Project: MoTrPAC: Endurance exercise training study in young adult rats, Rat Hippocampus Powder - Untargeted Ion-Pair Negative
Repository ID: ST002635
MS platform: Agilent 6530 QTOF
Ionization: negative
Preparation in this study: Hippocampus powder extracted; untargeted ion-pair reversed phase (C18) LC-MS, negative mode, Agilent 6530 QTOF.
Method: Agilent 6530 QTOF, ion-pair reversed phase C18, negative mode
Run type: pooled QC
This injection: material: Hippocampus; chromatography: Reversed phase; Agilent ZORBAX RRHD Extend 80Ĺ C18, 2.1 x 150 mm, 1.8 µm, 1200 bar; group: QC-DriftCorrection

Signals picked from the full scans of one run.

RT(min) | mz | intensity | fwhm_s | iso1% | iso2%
8.53 | 124.245 | 2.9e3 | 4 | - | -
8.53 | 61.776 | 2.7e3 | 7 | - | -
8.53 | 89.744 | 2.6e3 | 5 | - | -
8.53 | 61.010 | 2.2e3 | 7 | - | -
8.53 | 100.678 | 2.1e3 | 5 | - | -
8.53 | 91.795 | 2.1e3 | 6 | - | -
8.53 | 61.857 | 2.0e3 | 4 | - | -
8.53 | 100.742 | 2.0e3 | 6 | - | -
8.53 | 62.226 | 1.9e3 | 7 | - | -
8.53 | 793.044 | 1.8e3 | 12 | - | -
8.53 | 80.685 | 1.6e3 | 5 | - | -
8.53 | 60.826 | 1.6e3 | 7 | - | -
8.53 | 127.431 | 1.5e3 | 8 | - | -
8.53 | 443.986 | 1.5e3 | 10 | - | -
8.53 | 666.104 | 1.4e3 | 8 | - | -
8.53 | 165.615 | 1.3e3 | 5 | - | -
8.53 | 80.744 | 1.2e3 | 4 | - | -
8.53 | 90.814 | 1.1e3 | 5 | - | -
8.53 | 76.130 | 1.1e3 | 5 | - | -
8.53 | 93.864 | 1.1e3 | 6 | - | -
8.53 | 103.610 | 1.1e3 | 7 | - | -
8.53 | 105.189 | 1.0e3 | 5 | - | -
8.53 | 126.473 | 1.0e3 | 4 | - | -
8.55 | 61.617 | 2.8e3 | 8 | - | -
8.55 | 62.333 | 2.7e3 | 8 | - | -
8.55 | 738.085 | 2.6e3 | 15 | - | -
8.55 | 80.565 | 2.6e3 | 8 | - | -
8.55 | 62.280 | 2.5e3 | 7 | - | -
8.55 | 59.854 | 2.3e3 | 6 | - | -
8.55 | 78.961 | 2.2e3 | 11 | - | -
8.55 | 79.209 | 2.1e3 | 5 | - | -
8.55 | 80.625 | 2.1e3 | 5 | - | -
8.55 | 89.836 | 1.8e3 | 8 | - | -
8.55 | 688.503 | 1.8e3 | 7 | - | -
8.55 | 91.700 | 1.6e3 | 7 | - | -
8.55 | 79.151 | 1.6e3 | 4 | - | -
8.55 | 89.650 | 1.6e3 | 6 | - | -
8.55 | 60.747 | 1.6e3 | 6 | - | -
8.55 | 80.446 | 1.6e3 | 6 | - | -
8.55 | 102.173 | 1.6e3 | 6 | - | -
8.55 | 102.237 | 1.5e3 | 7 | - | -
8.55 | 1054.198 | 1.5e3 | 6 | - | -
8.55 | 61.908 | 1.3e3 | 5 | - | -
8.55 | 75.179 | 1.3e3 | 5 | - | -
8.55 | 430.063 | 1.2e3 | 8 | - | -
8.55 | 83.126 | 1.2e3 | 5 | - | -
8.55 | 90.719 | 1.2e3 | 4 | - | -
8.55 | 1013.163 | 1.1e3 | 10 | - | -
8.57 | 1059.157 | 3.4e3 | 10 | 84 | -
8.57 | 63.455 | 3.4e3 | 8 | - | -
8.57 | 1081.641 | 2.5e3 | 11 | 88 | -
8.57 | 63.293 | 2.4e3 | 9 | - | -
8.57 | 1098.100 | 2.2e3 | 11 | 58 | -
8.57 | 81.872 | 2.1e3 | 7 | - | -
8.57 | 81.811 | 2.0e3 | 7 | - | -
8.57 | 749.039 | 1.8e3 | 12 | - | -
8.57 | 1071.152 | 1.8e3 | 10 | - | -
8.57 | 63.614 | 1.6e3 | 8 | - | -
8.57 | 128.930 | 1.6e3 | 8 | - | -
8.57 | 63.535 | 1.5e3 | 8 | - | -
8.57 | 62.015 | 1.3e3 | 7 | - | -
8.57 | 60.905 | 1.2e3 | 8 | - | -
8.57 | 815.024 | 1.2e3 | 18 | - | -
8.57 | 1140.107 | 1.1e3 | 9 | 84 | -
8.57 | 66.375 | 9.9e2 | 7 | - | -
8.57 | 67.196 | 9.5e2 | 5 | - | -
8.58 | 709.119 | 4.0e3 | 14 | - | -
8.58 | 1084.646 | 3.7e3 | 6 | - | -
8.58 | 1160.139 | 3.7e3 | 9 | 46 | -
8.58 | 461.997 | 1.9e3 | 11 | - | -
8.58 | 732.077 | 1.8e3 | 9 | 67 | -
8.58 | 814.073 | 1.7e3 | 13 | - | -
8.58 | 64.692 | 1.6e3 | 7 | - | -
8.58 | 1057.189 | 1.6e3 | 7 | - | -
8.58 | 64.746 | 1.5e3 | 5 | - | -
8.58 | 52.854 | 1.4e3 | 8 | - | -
8.58 | 1074.658 | 1.4e3 | 11 | - | -
8.58 | 83.185 | 1.2e3 | 7 | - | -
8.58 | 908.112 | 1.2e3 | 9 | - | -
8.58 | 66.540 | 1.2e3 | 8 | - | -
8.58 | 361.076 | 1.2e3 | 11 | - | -
8.58 | 52.927 | 1.2e3 | 8 | - | -
8.58 | 53.004 | 1.1e3 | 9 | - | -
8.58 | 64.260 | 1.1e3 | 7 | - | -
8.60 | 1081.141 | 4.5e3 | 7 | 49 | -
8.60 | 504.045 | 4.2e3 | 14 | 19 | -
8.60 | 888.632 | 3.8e3 | 10 | 78 | -
8.60 | 513.036 | 3.7e3 | 11 | 27 | -
8.60 | 900.125 | 3.1e3 | 6 | - | -
8.60 | 1182.121 | 2.7e3 | 15 | 54 | -
8.60 | 896.616 | 2.6e3 | 10 | 87 | -
8.60 | 1092.132 | 2.0e3 | 7 | 70 | -
8.60 | 792.090 | 1.9e3 | 11 | - | -
8.60 | 1077.182 | 1.8e3 | 11 | - | -
8.60 | 1087.151 | 1.7e3 | 12 | - | -
8.60 | 453.016 | 1.6e3 | 18 | - | -
8.60 | 809.061 | 1.4e3 | 9 | - | -
8.60 | 518.068 | 1.3e3 | 6 | - | -
8.60 | 472.084 | 1.2e3 | 12 | - | -
8.60 | 586.048 | 1.1e3 | 8 | - | -
8.60 | 65.152 | 1.1e3 | 9 | - | -
8.60 | 64.422 | 1.1e3 | 11 | - | -
8.60 | 778.093 | 1.1e3 | 13 | - | -
8.62 | 1163.103 | 3.4e3 | 8 | 48 | -
8.62 | 797.103 | 2.2e3 | 14 | 39 | -
8.62 | 529.004 | 2.2e3 | 10 | - | -
8.62 | 1118.085 | 2.1e3 | 14 | 45 | 45
8.62 | 819.084 | 2.1e3 | 16 | - | -
8.62 | 507.019 | 1.6e3 | 13 | - | -
8.62 | 795.061 | 1.5e3 | 14 | - | -
8.62 | 1134.615 | 1.4e3 | 4 | - | -
8.62 | 463.994 | 1.1e3 | 11 | - | -
8.62 | 953.142 | 1.0e3 | 11 | - | -
8.63 | 532.043 | 4.4e3 | 10 | - | -
8.63 | 526.028 | 3.9e3 | 15 | - | -
8.63 | 606.086 | 3.8e3 | 14 | 28 | -
8.63 | 1106.126 | 2.9e3 | 9 | 42 | -
8.63 | 1185.092 | 2.7e3 | 8 | 39 | -
8.63 | 835.057 | 2.4e3 | 10 | - | -
8.63 | 608.029 | 1.9e3 | 9 | - | -
8.63 | 753.058 | 1.5e3 | 13 | - | -
8.63 | 1102.121 | 1.3e3 | 14 | - | -
8.63 | 1122.100 | 1.3e3 | 7 | - | -
8.63 | 543.998 | 1.2e3 | 14 | - | -
8.63 | 1198.088 | 1.1e3 | 7 | - | -
8.65 | 816.047 | 3.7e3 | 9 | - | -
8.65 | 535.020 | 2.5e3 | 10 | - | -
8.65 | 614.047 | 2.1e3 | 8 | - | -
8.65 | 915.110 | 2.1e3 | 6 | - | -
8.65 | 822.059 | 1.7e3 | 8 | - | -
8.65 | 937.091 | 1.7e3 | 4 | - | -
8.65 | 537.993 | 1.5e3 | 9 | - | -
8.65 | 550.990 | 1.4e3 | 5 | - | -
8.65 | 1191.102 | 1.2e3 | 7 | 50 | -
8.65 | 132.923 | 9.4e2 | 7 | - | -
8.67 | 516.012 | 3.3e3 | 9 | - | -
8.67 | 879.036 | 2.0e3 | 6 | - | -
8.67 | 970.032 | 1.7e3 | 7 | 45 | -
8.67 | 617.021 | 1.5e3 | 11 | - | -
8.67 | 772.037 | 1.2e3 | 6 | - | -
8.67 | 509.995 | 1.2e3 | 7 | - | -
8.67 | 611.003 | 1.0e3 | 9 | - | -
8.67 | 901.034 | 9.4e2 | 12 | 76 | -
8.68 | 885.057 | 3.6e3 | 9 | 25 | -
8.68 | 557.282 | 2.4e3 | 7 | 34 | -
8.68 | 690.032 | 1.4e3 | 8 | - | -
8.68 | 985.999 | 1.3e3 | 7 | - | -
8.68 | 594.969 | 1.1e3 | 5 | - | -
8.68 | 696.048 | 9.8e2 | 8 | - | -
8.68 | 589.022 | 9.8e2 | 9 | - | -
8.70 | 1011.312 | 2.1e3 | 11 | 45 | 25
8.70 | 920.036 | 1.5e3 | 8 | - | -
8.70 | 600.988 | 1.3e3 | 16 | - | -
8.70 | 685.966 | 9.6e2 | 16 | - | -
8.73 | 306.077 | 1.3e3 | 9 | - | -
8.73 | 1096.288 | 1.1e3 | 8 | - | -
8.77 | 130.945 | 1.8e3 | 14 | - | -
8.77 | 506.156 | 1.4e3 | 9 | - | -
8.78 | 59.015 | 1.6e3 | 6 | - | -
8.78 | 731.092 | 1.2e3 | 6 | - | -
8.78 | 463.011 | 1.1e3 | 10 | - | -
8.80 | 517.288 | 4.2e3 | 6 | 24 | -
8.95 | 675.108 | 1.3e3 | 5 | - | -
8.97 | 601.307 | 4.5e3 | 5 | 32 | -
8.98 | 506.157 | 4.3e3 | 5 | 40 | -
8.98 | 962.183 | 3.2e3 | 4 | 68 | -
8.98 | 996.011 | 2.7e3 | 5 | - | -
8.98 | 671.078 | 2.2e3 | 12 | - | -
8.98 | 753.081 | 1.8e3 | 6 | - | -
8.98 | 996.170 | 1.8e3 | 3 | - | -
8.98 | 965.997 | 1.7e3 | 4 | - | -
8.98 | 756.053 | 1.6e3 | 6 | - | -
8.98 | 1018.147 | 1.4e3 | 5 | - | -
8.98 | 413.022 | 1.1e3 | 4 | - | -
8.98 | 893.153 | 9.4e2 | 6 | - | -
9.00 | 844.359 | 2.6e3 | 10 | - | -
9.00 | 306.077 | 2.4e3 | 10 | - | -
9.00 | 677.089 | 2.3e3 | 4 | - | -
9.00 | 740.086 | 2.2e3 | 5 | - | -
9.00 | 974.205 | 1.7e3 | 14 | - | -
9.00 | 950.695 | 1.3e3 | 8 | 72 | -
9.00 | 939.206 | 1.3e3 | 11 | - | -
9.00 | 734.066 | 1.1e3 | 12 | - | -
9.00 | 1102.244 | 1.0e3 | 11 | - | -
9.02 | 1090.752 | 1.6e3 | 9 | 68 | -
9.02 | 802.313 | 1.4e3 | 10 | - | -
9.02 | 1118.302 | 9.3e2 | 5 | - | -
9.03 | 929.210 | 1.3e3 | 6 | - | -
9.05 | 917.218 | 1.3e3 | 4 | 65 | -
9.07 | 667.065 | 3.3e3 | 10 | 30 | 57
9.07 | 275.089 | 2.3e3 | 8 | - | -
9.07 | 895.205 | 1.0e3 | 7 | - | -
9.08 | 261.073 | 3.5e3 | 7 | - | -
9.08 | 773.198 | 3.2e3 | 7 | 29 | -
9.08 | 731.104 | 1.9e3 | 11 | - | -
9.08 | 1091.254 | 1.6e3 | 8 | - | -
9.08 | 652.171 | 1.5e3 | 10 | 57 | -
9.08 | 1166.274 | 1.4e3 | 7 | 64 | -
9.08 | 845.361 | 1.1e3 | 11 | - | -
9.10 | 561.312 | 3.1e3 | 6 | - | -
